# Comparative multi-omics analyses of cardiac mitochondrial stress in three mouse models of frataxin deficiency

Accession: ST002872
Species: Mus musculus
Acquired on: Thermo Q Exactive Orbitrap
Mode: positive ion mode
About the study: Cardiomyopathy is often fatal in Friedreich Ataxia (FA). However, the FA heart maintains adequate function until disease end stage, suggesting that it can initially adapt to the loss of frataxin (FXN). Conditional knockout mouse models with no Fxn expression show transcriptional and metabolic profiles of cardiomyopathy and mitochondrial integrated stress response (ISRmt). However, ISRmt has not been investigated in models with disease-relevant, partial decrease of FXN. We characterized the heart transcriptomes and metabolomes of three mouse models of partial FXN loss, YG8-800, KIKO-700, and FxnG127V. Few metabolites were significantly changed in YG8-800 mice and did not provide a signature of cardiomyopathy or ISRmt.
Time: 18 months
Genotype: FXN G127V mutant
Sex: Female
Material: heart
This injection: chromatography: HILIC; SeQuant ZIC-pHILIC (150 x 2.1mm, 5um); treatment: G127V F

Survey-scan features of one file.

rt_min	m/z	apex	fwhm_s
10.47	518.093	2.5e6	13
10.47	147.081	1.7e6	18
10.47	751.096	1.2e6	14
10.47	393.078	1.1e6	14
10.47	130.054	6.4e5	15
10.47	246.022	4.7e5	24
10.49	126.022	4.7e8	17
10.49	501.066	1.1e7	13
10.49	127.025	1.0e7	17
10.49	376.051	9.3e6	13
10.49	127.021	3.8e6	15
10.49	147.082	2.4e6	15
10.49	897.166	7.1e5	14
10.49	130.055	6.7e5	14
10.49	643.107	5.2e5	13
10.51	647.136	2.1e6	12
10.51	101.071	1.7e6	9
10.51	127.019	1.6e6	15
10.51	391.284	4.6e5	126
10.51	252.035	4.1e5	12
10.51	131.047	4.1e5	14
10.53	147.076	3.1e8	17
10.53	130.050	9.9e7	17
10.53	171.076	9.6e6	14
10.53	522.121	4.8e6	13
10.53	84.044	2.7e6	12
10.53	104.071	2.1e6	8
10.53	772.150	1.1e6	13
10.53	397.106	4.6e5	15
10.55	148.080	1.8e7	17
10.55	148.074	2.4e6	17
10.55	272.091	1.1e6	12
10.55	384.089	7.7e5	12
10.55	132.102	6.0e5	437
10.55	216.063	3.6e5	12
10.57	83.060	4.5e6	24
10.57	147.071	2.7e6	14
10.57	147.084	1.7e6	11
10.57	147.086	1.1e6	11
10.59	147.072	2.2e6	6
10.59	101.071	1.3e6	8
10.59	372.319	3.6e5	118
10.61	104.071	2.4e6	21
10.61	130.045	6.6e5	14
10.63	130.046	4.1e5	5
10.65	293.146	1.1e6	14
10.65	158.154	7.3e5	521
10.69	133.061	2.3e6	5
10.69	90.055	1.3e6	21
10.69	76.039	5.3e5	6
10.69	118.061	4.1e5	4
10.69	773.078	3.6e5	8
10.73	231.109	1.6e6	11
10.73	169.058	7.6e5	10
10.75	132.077	1.0e7	13
10.75	133.061	7.6e6	5
10.75	309.129	2.5e6	17
10.75	220.118	8.2e5	12
10.75	168.044	4.4e5	17
10.77	789.132	4.0e5	12
10.79	76.039	7.7e6	9
10.81	81.045	1.0e6	6
10.83	664.117	1.1e7	12
10.83	132.077	1.0e7	15
10.83	133.061	9.3e6	7
10.83	73.789	4.7e5	12
10.83	87.055	3.8e5	11
10.85	332.562	2.4e6	7
10.85	228.098	9.0e5	11
10.85	194.085	6.7e5	18
10.85	686.099	5.9e5	11
10.87	212.095	1.5e7	15
10.87	76.039	9.1e6	10
10.87	118.061	6.0e6	14
10.87	156.077	5.9e6	12
10.87	118.086	2.4e6	16
10.87	117.066	1.2e6	14
10.87	81.045	1.1e6	11
10.87	198.089	5.3e5	15
10.87	266.124	5.0e5	14
10.89	122.081	7.7e6	10
10.89	123.055	5.0e6	67
10.89	227.114	4.1e6	12
10.91	216.063	1.5e6	12
10.96	399.145	2.6e6	11
10.96	426.048	1.1e6	7
10.96	198.085	8.2e5	6
10.98	261.145	8.0e6	10
10.98	370.052	1.2e6	23
10.98	148.080	1.1e6	12
11.00	106.050	3.5e6	15
11.00	559.159	1.8e6	11
11.02	176.103	4.2e7	16
11.02	159.077	1.2e7	16
11.02	113.071	6.6e5	7
11.02	200.103	5.0e5	13
11.02	177.101	4.8e5	15
11.04	83.060	4.0e6	27
11.06	176.100	5.4e5	11
11.08	83.060	3.9e6	8
11.10	136.062	4.1e6	54
11.10	666.133	3.2e6	16
11.12	348.071	9.5e7	16
11.12	695.134	4.2e6	13
11.14	184.065	7.5e5	8
11.14	260.135	5.7e5	17
11.16	531.137	3.5e6	11
11.16	76.039	5.7e5	22
11.18	184.073	8.7e7	13
11.20	83.060	4.2e6	13
11.20	288.075	1.1e6	13
11.20	81.045	1.0e6	16
11.20	270.064	8.7e5	15
11.22	367.140	1.0e6	11
11.22	379.128	4.0e5	12
11.24	262.051	1.1e6	17
11.26	655.155	7.9e5	12
11.26	136.097	7.0e5	35
11.26	206.055	3.6e5	24
11.28	491.158	5.0e5	11
11.30	308.091	4.6e7	15
11.30	245.113	1.2e6	12
11.30	179.049	3.8e5	16
11.34	615.176	9.0e5	10
11.36	637.159	4.1e5	10
11.38	83.060	4.0e6	28
11.38	118.086	2.1e6	22
11.38	81.045	1.0e6	11
11.38	90.055	7.7e5	11
11.38	95.060	4.0e5	257
11.40	156.077	2.0e6	11
11.42	148.061	1.6e8	5
11.42	330.073	6.1e6	12
11.42	346.047	4.8e5	10
11.42	270.101	3.9e5	12
11.46	81.045	9.4e5	6
11.48	148.061	2.2e8	9
11.48	130.050	2.6e7	13
11.48	171.076	2.8e6	13
11.48	84.044	2.1e6	9
11.48	118.086	1.7e6	10
11.48	171.149	1.7e6	194
11.48	295.114	7.9e5	13
11.48	149.058	7.8e5	13
11.48	480.114	4.3e5	12
11.50	102.055	2.9e6	13
11.50	132.077	2.5e6	9
11.50	333.061	6.1e5	13
11.52	212.095	6.6e6	26
11.52	317.083	6.4e5	13
11.52	435.128	5.5e5	11
11.52	170.043	4.3e5	12
11.54	148.055	1.3e6	12
11.54	192.024	7.7e5	15
11.54	234.077	5.4e5	33
11.54	310.057	4.1e5	12
11.56	288.075	1.0e6	15
11.56	666.133	5.6e5	16
11.56	194.085	4.5e5	28
11.58	268.104	6.0e5	297
11.61	149.064	5.7e6	7
11.61	171.113	6.7e5	412
11.63	147.077	3.4e6	6
11.63	231.098	1.4e6	16
11.65	489.115	2.3e6	14
11.65	162.076	1.1e6	14
11.65	293.084	7.2e5	17
11.67	511.097	4.7e5	12
11.71	88.039	1.2e6	11
11.71	116.034	9.4e5	11
11.71	74.096	3.8e5	378
11.73	134.045	1.6e7	11
11.73	305.029	5.4e5	13
11.77	122.081	6.1e6	50
11.79	156.077	1.6e6	6
11.79	137.071	1.1e6	24
11.79	178.009	7.8e5	17
11.81	249.064	3.8e5	19
11.90	132.077	3.2e6	50
11.90	118.086	2.3e6	108
11.90	181.029	1.4e6	40
11.90	137.071	1.2e6	32
11.90	173.021	7.0e5	4
11.90	206.152	6.6e5	18
11.92	233.150	4.3e5	9
11.97	136.062	2.5e6	35
11.97	310.113	1.9e6	12
11.99	147.077	2.6e6	23
11.99	384.115	2.0e6	9
11.99	292.103	5.2e5	10
12.05	173.021	7.4e6	14
12.05	140.011	1.2e6	13
12.05	345.035	9.4e5	11
12.05	314.040	8.2e5	11
12.05	190.048	5.9e5	11
12.05	283.046	4.3e5	11
12.07	142.027	5.6e6	14
12.07	195.003	1.1e6	14
12.07	98.984	6.3e5	14
12.11	123.055	2.6e6	32
12.11	560.080	7.7e5	13
12.14	381.101	4.4e5	13
12.20	353.062	3.9e5	13
12.24	423.079	5.2e5	9
12.24	325.043	5.1e5	13
12.26	212.043	1.1e7	13
12.29	234.025	5.0e5	13
12.29	305.047	3.9e5	14
12.31	257.090	1.2e6	15
12.33	428.037	1.3e6	24
12.37	241.049	9.7e5	15
12.37	245.042	8.0e5	13
12.41	608.090	5.7e5	14
12.44	447.068	7.3e5	13
12.46	122.081	4.5e6	57
12.46	147.077	1.4e6	33
12.50	371.037	1.1e6	16
12.50	697.102	7.8e5	10
12.52	349.055	1.0e7	14
12.54	137.046	3.9e6	15
12.54	204.087	1.4e6	8
12.54	186.076	4.1e5	8
12.54	138.055	3.6e5	319
12.56	83.060	2.9e6	21
12.56	242.642	6.4e5	9
12.60	205.119	1.0e6	13
12.60	324.059	5.0e5	16
12.67	136.062	2.4e6	53
12.69	416.860	4.1e5	13
12.69	438.843	3.6e5	14
12.77	291.130	4.8e5	13
12.82	123.055	2.7e6	57
12.82	283.019	9.1e5	19
12.84	243.027	7.1e5	18
12.84	175.144	3.8e5	21
12.88	261.037	7.8e5	17
13.15	142.948	3.7e5	40
13.19	132.077	3.1e6	57
13.19	203.150	1.9e6	23
13.25	386.047	5.0e5	16
13.30	364.065	2.6e6	16
13.36	136.062	2.1e6	18
13.38	225.016	5.6e5	14
13.38	243.027	5.1e5	14
13.38	127.039	3.8e5	14
13.40	278.064	1.1e6	17
13.40	283.019	1.0e6	17
13.43	261.037	1.0e6	17
13.60	179.129	1.1e6	25
13.67	123.055	2.8e6	26
13.69	181.029	9.6e5	50
13.71	83.060	2.2e6	26
13.76	357.250	3.0e6	25
13.76	136.062	2.1e6	17
13.76	112.087	3.8e5	63
13.80	189.160	5.8e6	18
13.82	122.081	3.5e6	21
13.84	613.160	3.8e6	14
13.84	635.142	6.8e5	16
13.87	83.060	2.2e6	27
13.95	136.062	1.9e6	8
14.07	122.081	3.4e6	30
14.09	136.062	2.0e6	8
14.11	181.029	1.1e6	43
14.16	667.084	6.5e5	15
14.20	123.055	2.6e6	13
14.27	191.139	8.6e5	19
14.40	171.149	1.4e6	12
14.47	136.062	2.0e6	22
14.49	368.041	5.3e5	15
14.54	118.086	2.4e6	46
14.60	338.031	2.2e6	16
14.60	360.013	5.4e5	17
14.67	123.055	2.8e6	42
14.69	161.129	1.0e6	9
14.76	136.062	1.9e6	16
14.78	161.129	1.3e6	5
14.81	171.149	1.4e6	51
15.05	236.998	4.1e5	20
15.10	246.181	4.4e6	23
15.10	122.081	2.9e6	13
15.12	136.062	2.0e6	11
15.12	181.029	1.3e6	105
15.14	123.055	2.6e6	15
15.30	136.062	1.9e6	24
15.30	130.159	7.7e5	407
15.32	464.082	9.7e5	15
15.45	122.081	2.8e6	52
15.48	118.086	2.1e6	52
15.79	147.113	1.4e7	20
15.79	130.086	2.7e6	21
15.83	123.055	2.7e6	46
15.83	148.116	9.2e5	20
15.83	191.077	3.9e5	23
15.86	136.062	1.9e6	25
15.86	171.149	1.5e6	131
15.97	175.119	1.7e6	5
16.15	136.062	1.8e6	16
16.21	175.119	1.1e7	12
16.21	123.055	2.6e6	8
16.26	118.086	2.0e6	51
16.26	113.107	4.3e5	385
16.30	197.101	4.7e5	25
16.32	175.119	1.1e7	7
16.37	123.055	2.8e6	28
16.52	136.062	1.7e6	13
16.70	136.062	1.8e6	23
16.77	181.028	1.1e6	38
16.86	123.055	2.7e6	15
16.91	114.091	1.0e6	556
17.04	123.055	2.6e6	9
17.11	122.081	2.2e6	19
17.11	118.086	1.9e6	19
17.18	181.029	1.1e6	26
17.22	227.061	3.6e5	192
17.29	123.055	2.6e6	16
17.31	88.112	6.4e5	534
17.38	136.062	1.6e6	26
17.38	186.034	3.9e5	190
17.43	102.128	6.7e5	384
17.45	123.055	2.5e6	5
17.45	114.091	1.0e6	26
17.47	163.133	7.1e5	448
